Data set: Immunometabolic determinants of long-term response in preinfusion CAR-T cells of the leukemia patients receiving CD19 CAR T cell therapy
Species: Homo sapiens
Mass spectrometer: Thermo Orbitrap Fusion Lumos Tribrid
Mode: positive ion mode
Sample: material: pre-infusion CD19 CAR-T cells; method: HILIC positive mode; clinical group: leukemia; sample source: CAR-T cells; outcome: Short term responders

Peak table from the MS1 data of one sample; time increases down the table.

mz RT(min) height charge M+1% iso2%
530.981 7.10 1.9e5 - - -
292.960 7.11 7.3e5 - - -
128.953 7.11 4.1e5 - - -
448.979 7.11 3.8e5 - - -
456.966 7.11 3.6e5 - - -
164.930 7.11 2.5e5 - - -
580.115 7.11 1.6e5 - - -
271.973 7.12 5.0e5 - - -
217.105 7.12 4.9e5 - - -
366.975 7.12 4.8e5 - - -
224.199 7.12 4.0e5 - - -
775.087 7.12 2.7e5 - - -
202.969 7.12 2.4e5 - - -
386.124 7.12 1.7e5 - - -
328.954 7.12 1.6e5 - - -
546.894 7.12 1.0e5 - - -
74.096 7.13 8.4e5 - - -
374.963 7.13 5.3e5 - - -
226.988 7.13 4.9e5 - - -
538.969 7.13 4.6e5 - - -
359.124 7.13 4.5e5 - - -
344.985 7.13 3.4e5 - - -
435.979 7.13 3.1e5 - - -
501.199 7.13 2.8e5 - - -
430.162 7.13 2.7e5 - - -
173.078 7.13 2.6e5 - - -
341.157 7.13 2.2e5 - - -
381.188 7.13 1.9e5 - - -
252.104 7.13 1.6e5 - - -
694.089 7.13 1.2e5 - - -
246.933 7.13 1.2e5 - - -
299.009 7.13 1.1e5 - - -
99.055 7.14 2.0e5 - - -
288.087 7.14 1.3e5 - - -
249.026 7.15 1.6e5 - - -
427.104 7.15 1.6e5 - - -
333.973 7.15 1.4e5 - - -
266.983 7.16 4.6e5 - - -
348.986 7.16 3.2e5 - - -
430.989 7.16 3.2e5 - - -
449.085 7.16 2.9e5 - - -
194.118 7.16 2.2e5 - - -
512.992 7.16 2.1e5 - - -
445.060 7.16 1.2e5 - - -
343.173 7.16 9.2e4 - - -
693.085 7.17 5.7e5 - - -
184.980 7.17 4.7e5 - - -
162.998 7.17 4.1e5 - - -
329.157 7.17 2.7e5 - - -
174.029 7.17 2.0e5 - - -
464.891 7.17 1.5e5 - - -
426.988 7.17 1.3e5 - - -
387.199 7.17 1.2e5 - - -
311.147 7.17 1.1e5 - - -
323.147 7.17 1.0e5 - - -
337.162 7.17 9.7e4 - - -
399.199 7.17 8.3e4 - - -
130.159 7.18 6.2e5 - - -
216.100 7.18 9.6e4 - - -
587.038 7.18 9.2e4 - - -
74.096 7.19 9.4e5 - - -
126.136 7.19 8.9e5 - - -
269.012 7.19 4.4e5 - - -
369.188 7.19 1.1e5 - - -
325.162 7.19 9.6e4 - - -
505.035 7.20 1.3e5 - - -
789.160 7.20 1.2e5 - - -
385.183 7.20 1.1e5 - - -
295.116 7.20 9.9e4 - - -
625.153 7.21 4.4e5 - - -
707.156 7.21 1.7e5 1 44 -
383.037 7.22 5.8e5 - - -
465.040 7.22 2.9e5 - - -
561.114 7.22 2.2e5 - - -
547.043 7.22 1.9e5 - - -
295.152 7.22 1.1e5 - - -
479.112 7.23 4.3e5 - - -
457.130 7.23 2.8e5 - - -
213.011 7.23 1.0e5 - - -
191.029 7.23 1.0e5 - - -
425.215 7.23 8.5e4 - - -
115.087 7.24 6.1e5 - - -
239.120 7.24 2.4e5 - - -
626.156 7.24 1.0e5 - - -
280.954 7.25 1.2e5 - - -
131.118 7.26 8.9e5 - - -
423.032 7.26 2.5e5 - - -
367.069 7.26 2.0e5 - - -
450.051 7.26 1.4e5 - - -
380.917 7.26 1.0e5 - - -
449.071 7.26 1.0e5 - - -
283.088 7.26 9.8e4 - - -
488.928 7.26 9.5e4 - - -
425.029 7.26 9.3e4 - - -
532.054 7.26 8.4e4 - - -
406.924 7.26 8.1e4 - - -
247.004 7.26 8.1e4 - - -
104.996 7.27 1.3e5 - - -
262.982 7.29 2.1e5 - - -
161.030 7.29 1.0e5 - - -
